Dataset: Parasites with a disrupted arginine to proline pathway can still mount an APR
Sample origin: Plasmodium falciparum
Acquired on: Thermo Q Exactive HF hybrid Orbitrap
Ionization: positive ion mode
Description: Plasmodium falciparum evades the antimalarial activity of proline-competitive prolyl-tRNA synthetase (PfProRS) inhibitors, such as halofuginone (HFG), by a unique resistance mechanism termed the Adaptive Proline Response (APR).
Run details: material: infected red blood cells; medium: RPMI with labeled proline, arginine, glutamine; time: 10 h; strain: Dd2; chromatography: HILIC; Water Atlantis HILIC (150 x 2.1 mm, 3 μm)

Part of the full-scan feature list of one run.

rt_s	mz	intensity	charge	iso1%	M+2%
97	100.075	3.0e6	-	-	-
97	153.077	5.7e5	-	-	-
98	118.065	5.4e5	-	-	-
99	74.096	2.0e6	-	-	-
100	201.232	7.3e5	-	-	-
100	758.219	5.2e5	1	65	47
100	102.128	2.8e6	-	-	-
100	684.201	9.1e5	1	59	37
100	660.555	7.5e5	1	43	-
100	532.439	3.9e5	1	40	10
101	636.555	9.4e5	1	47	-
101	638.571	8.5e5	1	44	-
101	339.288	7.5e5	1	22	-
101	634.539	7.1e5	1	47	-
101	662.571	4.0e5	1	53	-
101	658.539	4.3e5	-	-	-
101	196.169	3.2e6	-	-	-
101	610.182	1.3e6	1	51	31
101	663.452	7.3e5	1	48	-
101	538.161	3.9e5	-	-	-
102	536.165	1.6e6	-	-	-
102	313.273	3.8e5	-	-	-
102	158.027	1.2e6	-	-	-
103	537.165	6.6e5	-	-	-
103	125.090	1.4e6	-	-	-
103	196.169	3.2e6	-	-	-
103	102.128	2.6e6	-	-	-
103	682.361	2.0e6	1	36	8
103	447.346	1.1e6	-	-	-
103	382.342	4.3e5	1	27	-
104	149.023	1.6e6	-	-	-
104	409.182	8.3e5	1	21	19
104	371.315	6.9e5	1	24	-
104	419.315	5.2e5	1	29	-
104	391.283	1.9e6	1	26	3
105	363.252	6.8e5	1	28	-
105	403.304	4.3e5	1	22	-
106	403.232	3.8e5	1	21	-
106	171.138	1.3e6	1	11	-
106	528.425	1.1e6	1	36	4
